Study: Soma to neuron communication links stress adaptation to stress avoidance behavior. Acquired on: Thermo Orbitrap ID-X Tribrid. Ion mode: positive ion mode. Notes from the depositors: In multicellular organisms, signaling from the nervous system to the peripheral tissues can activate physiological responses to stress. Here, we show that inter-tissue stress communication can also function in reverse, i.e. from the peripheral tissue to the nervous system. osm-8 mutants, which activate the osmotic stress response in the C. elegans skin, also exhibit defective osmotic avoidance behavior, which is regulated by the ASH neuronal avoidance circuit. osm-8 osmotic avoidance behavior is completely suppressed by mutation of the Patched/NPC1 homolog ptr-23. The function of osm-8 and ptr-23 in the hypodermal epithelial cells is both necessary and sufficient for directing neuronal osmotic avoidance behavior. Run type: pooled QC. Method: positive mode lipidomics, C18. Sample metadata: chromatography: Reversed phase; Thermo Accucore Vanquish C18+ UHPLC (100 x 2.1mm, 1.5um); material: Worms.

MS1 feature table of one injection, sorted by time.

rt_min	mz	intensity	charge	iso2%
5.84	531.371	2.3e5	-	-
5.84	402.285	1.6e5	-	-
5.84	346.186	1.5e5	-	-
5.87	473.318	1.2e6	1	-
5.87	518.376	7.0e5	1	-
5.87	816.481	6.1e5	-	-
5.87	824.522	6.1e5	1	-
5.87	560.423	6.1e5	1	-
5.87	426.431	3.0e5	-	-
5.87	870.549	2.5e5	1	-
5.87	574.439	2.2e5	-	-
5.87	490.345	2.1e5	-	-
5.87	495.301	1.7e5	-	-
5.89	790.559	2.6e5	1	-
5.92	724.491	6.7e5	1	-
5.92	804.575	3.6e5	1	-
5.94	430.425	2.8e5	-	-
5.94	484.436	2.7e5	-	-
5.94	861.218	2.6e5	3	-
5.94	646.667	2.2e5	-	-
5.94	407.350	1.7e5	-	-
5.97	1291.825	3.5e5	2	-
5.97	862.557	3.3e5	-	-
5.97	846.564	2.9e5	1	-
5.97	646.416	2.9e5	-	-
5.97	446.275	2.4e5	-	-
5.97	917.600	1.6e5	3	-
5.99	834.504	5.7e5	1	-
5.99	489.313	1.7e5	-	-
5.99	774.564	1.5e5	-	-
6.02	772.491	1.7e6	1	-
6.02	804.468	3.2e5	1	67
6.04	410.399	1.0e6	1	-
6.04	828.575	6.4e5	1	-
6.04	788.580	2.9e5	1	-
6.04	362.254	1.6e5	-	-
6.07	476.329	6.3e5	1	-
6.07	504.361	4.5e5	-	-
6.07	459.302	3.8e5	1	-
6.07	546.408	3.2e5	1	-
6.07	517.355	2.0e5	-	-
6.09	858.575	6.2e5	1	-
6.09	785.552	3.1e5	-	-
6.09	712.491	2.8e5	1	-
6.09	772.548	2.1e5	-	-
6.12	784.513	3.1e5	1	-
6.14	798.564	1.1e6	1	-
6.14	824.543	8.1e5	1	-
6.14	326.342	2.6e5	-	-
6.14	766.501	2.1e5	-	-
6.17	760.549	3.4e5	1	-
6.17	358.222	1.8e5	-	-
6.20	861.886	3.3e5	3	-
6.20	646.917	1.6e5	-	-
6.20	646.165	1.5e5	-	-
6.22	750.506	1.8e6	1	13
6.22	861.217	2.8e5	-	-
6.22	1291.323	2.8e5	2	-
6.22	388.233	2.4e5	-	-
6.22	662.475	2.2e5	-	-
6.22	406.280	2.0e5	-	-
6.25	822.564	1.0e6	1	-
6.25	1206.749	6.5e5	2	-
6.25	420.259	5.1e5	-	-
6.25	818.590	5.1e5	1	-
6.25	786.564	4.0e5	-	-
6.25	804.835	3.8e5	3	-
6.25	360.202	2.3e5	-	-
6.25	604.129	2.0e5	-	-
6.25	604.381	1.6e5	-	-
6.25	364.197	1.5e5	-	-
6.25	474.306	1.5e5	-	-
6.27	774.528	3.5e5	1	-
6.27	341.157	3.0e5	-	-
6.27	397.183	2.8e5	-	-
6.27	422.275	2.5e5	-	-
6.27	357.152	2.4e5	-	-
6.27	295.115	2.2e5	-	-
6.27	415.194	2.2e5	-	-
6.27	455.225	2.1e5	-	-
6.27	399.199	2.1e5	-	-
6.27	466.265	2.1e5	-	-
6.27	499.251	2.0e5	-	-
6.27	327.141	2.0e5	-	-
6.27	368.228	1.9e5	-	-
6.27	345.152	1.9e5	-	-
6.27	459.220	1.8e5	-	-
6.27	825.525	1.8e5	-	-
6.27	424.254	1.7e5	-	-
6.27	419.189	1.7e5	-	-
6.27	471.220	1.6e5	-	-
6.27	421.254	1.6e5	-	-
6.27	431.189	1.5e5	-	-
6.30	419.349	5.6e5	-	-
6.30	442.425	5.5e5	1	-
6.30	383.331	4.5e5	-	-
6.30	464.285	3.6e5	-	-
6.30	806.533	3.1e5	1	-
6.30	874.557	2.8e5	1	-
6.30	478.301	2.6e5	-	-
6.30	494.296	2.3e5	-	-
6.30	450.270	2.3e5	-	-
6.30	476.285	2.3e5	-	-
6.30	960.112	2.1e5	2	-
6.30	825.583	2.1e5	-	-
6.30	506.332	1.9e5	-	-
6.30	283.115	1.8e5	-	-
6.32	852.575	1.3e6	1	-
6.32	834.564	5.9e5	1	-
6.32	406.243	5.8e5	-	-
6.32	319.336	3.4e5	-	-
6.32	786.507	2.2e5	1	-
6.32	506.296	1.6e5	-	-
6.35	388.269	3.2e5	-	-
6.35	810.504	2.8e5	-	-
6.37	350.217	5.0e5	-	-
6.37	748.491	3.0e5	1	-
6.37	344.207	2.4e5	-	-
6.37	446.311	2.0e5	-	-
6.40	700.491	1.6e5	-	-
6.42	738.507	1.8e6	1	11
6.42	460.363	1.4e6	1	-
6.42	408.259	4.8e5	-	-
6.42	404.264	4.7e5	-	-
6.42	488.394	4.0e5	1	-
6.42	419.315	3.3e5	1	-
6.42	465.318	3.1e5	1	-
6.42	462.306	2.5e5	1	-
6.42	818.496	1.9e5	-	-
6.45	466.301	1.7e5	-	-
6.45	482.296	1.7e5	-	-
6.48	486.452	7.4e5	-	-
6.48	758.475	6.5e5	1	20
6.48	798.504	6.0e5	1	-
6.48	312.326	4.1e5	-	-
6.48	842.590	3.3e5	1	-
6.48	802.596	2.5e5	1	-
6.48	411.383	2.2e5	-	-
6.48	327.180	1.5e5	-	-
6.50	538.386	3.5e5	-	-
6.50	814.560	2.8e5	1	-
6.50	812.543	2.7e5	-	-
6.50	756.517	2.0e5	-	-
6.53	688.491	3.5e5	-	-
6.53	1261.787	2.6e5	-	-
6.53	851.528	2.4e5	-	-
6.53	865.497	1.8e5	-	-
6.55	837.528	7.4e5	2	-
6.55	943.652	2.5e5	1	-
6.55	854.996	1.5e5	-	-
6.58	838.558	1.0e6	1	-
6.58	826.471	6.3e5	-	-
6.58	338.342	4.5e5	-	-
6.58	849.022	2.5e5	-	-
6.58	848.577	1.9e5	-	-
6.58	385.331	1.7e5	-	-
6.60	826.497	1.3e6	1	22
6.60	845.512	3.0e5	-	-
6.60	825.896	1.7e5	-	-
6.60	432.746	1.5e5	-	-
6.63	383.388	1.4e6	1	-
6.63	1250.294	5.9e5	2	-
6.63	913.641	4.7e5	1	-
6.63	927.658	2.7e5	1	-
6.65	850.526	1.2e6	-	-
6.65	855.499	1.9e5	-	-
6.65	1262.790	1.9e5	-	-
6.68	864.494	4.0e5	-	-
6.68	854.590	3.1e5	1	-
6.68	776.543	2.6e5	-	-
6.68	810.528	2.1e5	-	-
6.68	930.522	1.7e5	-	-
6.68	540.447	1.6e5	-	-
6.70	810.564	2.5e5	1	-
6.70	876.039	2.0e5	2	-
6.70	796.548	1.9e5	-	-
6.70	846.564	1.6e5	-	-
6.73	676.491	2.7e5	-	-
6.73	446.275	1.9e5	-	-
6.75	390.249	4.1e5	1	-
6.75	840.575	2.5e5	1	-
6.75	836.579	2.0e5	-	-
6.75	774.528	1.9e5	-	-
6.75	406.280	1.7e5	-	-
6.78	786.564	1.1e6	1	-
6.78	820.548	6.6e5	1	-
6.78	829.583	5.3e5	-	-
6.78	823.567	4.5e5	-	-
6.78	413.266	3.1e5	-	-
6.78	360.238	2.7e5	-	-
6.78	853.578	2.1e5	-	-
6.78	322.186	2.1e5	-	-
6.78	290.196	1.8e5	-	-
6.78	294.191	1.8e5	-	-
6.78	452.249	1.8e5	-	-
6.78	450.306	1.7e5	-	-
6.78	1012.327	1.6e5	-	-
6.81	436.342	6.0e5	-	-
6.81	420.259	4.3e5	1	-
6.81	408.259	3.4e5	-	-
6.81	448.290	3.2e5	1	-
6.81	348.238	2.5e5	-	-
6.81	388.269	2.4e5	-	-
6.81	432.259	2.2e5	-	-
6.81	374.254	1.9e5	-	-
6.81	465.318	1.8e5	-	-
6.81	717.211	1.6e5	2	-
6.83	726.507	1.7e6	1	12
6.83	488.394	2.8e5	1	-
6.83	955.945	2.5e5	1	-
6.83	352.233	2.3e5	-	-
6.83	717.461	2.0e5	-	-
6.83	956.279	2.0e5	-	-
6.83	956.614	1.7e5	-	-
6.83	478.389	1.7e5	-	-
6.83	759.748	1.6e5	-	-
6.86	830.590	8.4e5	1	-
6.86	364.233	4.1e5	-	-
6.86	350.217	3.7e5	-	-
6.86	418.280	2.1e5	-	-
6.86	796.513	1.9e5	1	-
6.86	506.332	1.5e5	-	-
6.88	714.507	9.6e5	1	9
6.88	774.506	4.6e5	1	-
6.88	384.384	4.2e5	1	-
6.88	834.504	3.5e5	1	-
6.88	808.549	2.9e5	1	-
6.88	432.295	2.3e5	1	-
6.88	814.593	1.7e5	1	-
6.91	836.520	5.6e5	1	-
6.91	872.590	2.3e5	1	-
6.91	460.290	1.8e5	-	-
6.91	466.301	1.5e5	-	-
6.93	842.590	3.4e5	1	-
6.93	776.232	2.2e5	1	38
6.93	744.517	2.0e5	-	-
6.93	388.233	1.8e5	-	-
6.96	446.363	3.3e5	-	-
6.98	762.564	2.3e5	1	-
7.01	778.559	1.9e5	1	-
7.01	794.496	1.6e5	-	-
7.03	840.493	2.9e5	1	-
7.03	825.022	2.9e5	-	-
7.03	803.502	2.0e5	-	-
7.03	826.560	2.0e5	1	-
7.06	889.643	2.0e5	1	-
7.06	1214.295	1.9e5	2	-
7.06	919.652	1.9e5	-	-
7.08	702.507	1.3e6	1	10
7.08	1241.940	1.1e6	1	-
7.08	814.030	3.2e5	-	-
7.08	798.528	3.0e5	1	-
7.08	906.522	1.8e5	1	-
7.08	802.460	1.7e5	-	-
7.11	955.945	2.7e5	-	-
7.11	717.211	1.8e5	-	-
7.11	956.279	1.8e5	-	-
7.13	812.580	3.0e5	1	-
7.13	758.533	2.6e5	1	-
7.16	404.264	4.4e5	-	-
7.16	780.517	3.1e5	1	27
7.16	852.574	2.3e5	-	-
7.16	899.227	2.2e5	3	-
7.16	446.311	1.9e5	-	-
7.16	437.345	1.9e5	-	-
7.16	358.222	1.7e5	-	-
7.16	1348.841	1.6e5	2	-
7.19	466.425	3.2e5	-	-
7.19	392.264	2.6e5	-	-
7.19	774.564	2.2e5	1	-
7.19	402.248	2.1e5	-	-
7.19	271.154	1.7e5	-	-
7.21	812.520	8.0e5	-	-
7.21	750.507	4.1e5	1	-
7.21	848.591	3.7e5	1	-
7.21	344.207	2.1e5	-	-
7.21	620.492	1.5e5	-	-
7.26	816.554	7.1e5	1	-
7.26	427.378	2.8e5	-	-
7.26	932.539	1.8e5	1	-
7.26	712.491	1.8e5	-	-
7.29	800.580	1.2e6	1	-
7.29	828.501	9.2e5	1	-
7.29	839.543	3.6e5	2	-
7.29	851.035	2.7e5	-	-
7.29	828.472	2.3e5	-	-
7.29	832.605	1.8e5	1	-
7.31	1253.319	2.3e5	2	-
7.31	1264.811	1.8e5	-	-
7.31	762.563	1.6e5	-	-
7.34	828.604	1.3e6	1	-
7.34	484.436	8.3e5	1	-
7.34	828.512	7.2e5	1	-
7.34	866.510	3.8e5	1	-
7.34	824.579	3.7e5	1	-
7.34	945.669	2.3e5	1	-
7.34	828.634	1.8e5	-	-
7.36	419.386	1.3e6	1	-
7.36	788.522	1.1e6	1	-
7.36	414.430	1.1e6	1	-
7.36	361.383	7.6e5	1	-
7.36	584.452	5.2e5	1	-
7.36	874.544	3.1e5	1	-
7.36	915.659	2.8e5	1	-
7.36	440.446	2.2e5	-	-
7.36	818.591	1.6e5	-	-
7.39	442.462	8.2e5	1	-
7.39	372.309	2.5e5	-	-
7.39	255.123	1.7e5	-	-
7.44	399.383	1.0e6	1	-
7.44	883.532	2.8e5	1	-
7.44	888.517	2.8e5	1	-
7.44	916.548	2.4e5	1	-
7.44	905.515	2.1e5	-	-
7.44	752.477	1.8e5	-	-
7.44	623.503	1.7e5	-	-
7.46	702.507	1.1e6	1	9
7.46	362.217	7.7e5	-	-
7.46	810.576	7.7e5	1	-
7.46	436.342	6.0e5	1	-
7.46	406.243	4.5e5	-	-
7.46	690.507	4.4e5	1	-
7.46	760.548	3.3e5	1	-
7.46	408.259	3.1e5	-	-
7.46	378.249	1.8e5	-	-
7.46	341.196	1.7e5	-	-
7.49	371.306	7.9e5	-	-
7.49	346.222	4.5e5	1	-
7.49	413.266	3.0e5	1	-
7.49	462.306	2.0e5	-	-
7.49	462.270	1.8e5	-	-
7.49	492.280	1.8e5	-	-
7.49	450.270	1.7e5	-	-
7.52	366.373	3.7e5	1	-
7.52	352.233	2.0e5	-	-
7.54	722.475	4.6e5	1	-
7.57	800.520	1.8e6	1	8
7.57	836.591	8.6e5	1	23
7.57	812.581	2.7e5	-	-
7.57	840.574	2.0e5	1	-
7.59	814.537	6.0e5	1	-
7.59	788.579	3.1e5	1	-
7.62	838.535	3.3e5	-	-
7.62	776.523	3.0e5	-	-
7.62	874.607	1.9e5	1	-
7.62	886.399	1.9e5	1	-
7.64	852.574	5.3e5	1	19
7.64	828.472	1.7e5	-	-
7.67	839.541	3.8e5	2	-
7.67	815.038	2.2e5	-	-
7.67	678.507	2.1e5	-	-
7.67	1253.319	1.8e5	2	-
7.69	828.512	4.1e5	1	-
7.69	866.510	2.4e5	1	-
7.69	915.659	1.8e5	1	-
7.69	945.669	1.6e5	1	-
7.74	758.533	2.5e5	1	-
7.74	1480.987	1.7e5	1	-
7.74	1050.672	1.5e5	-	-
7.74	776.543	1.5e5	-	-
7.77	436.342	5.2e5	-	-
7.77	738.506	4.0e5	1	-
7.77	760.548	3.0e5	1	-
7.77	348.238	2.4e5	-	-
7.77	388.269	2.2e5	-	-
7.77	782.533	1.9e5	1	-
7.77	814.594	1.8e5	1	-
7.79	698.499	1.4e6	1	12
7.79	670.468	1.3e6	1	11
7.79	711.494	7.2e5	1	-
7.79	690.507	5.8e5	1	14
7.79	406.243	4.9e5	1	-
7.79	408.259	3.2e5	1	-
7.79	392.264	2.5e5	-	-
7.79	352.233	2.1e5	-	-
7.79	374.254	2.1e5	-	-
7.79	478.301	1.9e5	-	-
7.79	1456.988	1.8e5	1	-
7.79	290.196	1.8e5	-	-
7.79	422.275	1.6e5	-	-
7.82	854.569	9.4e5	1	14
7.82	350.217	3.2e5	-	-
7.82	776.520	3.1e5	-	-
7.82	413.266	2.8e5	-	-
7.82	736.492	2.4e5	-	-
7.82	404.228	2.1e5	-	-
7.82	446.275	2.0e5	-	-
7.82	808.488	1.8e5	1	-
7.82	809.544	1.7e5	-	-
7.85	812.543	4.6e5	1	-
7.85	418.280	2.0e5	-	-
7.85	432.295	1.9e5	-	-
7.85	437.345	1.9e5	-	-
7.85	462.306	1.8e5	-	-
7.87	834.564	2.9e5	1	-
7.87	272.149	1.6e5	-	-
7.90	724.515	3.2e5	1	36
7.90	836.578	3.1e5	-	-
7.90	750.503	2.3e5	-	-
7.90	434.275	2.0e5	-	-
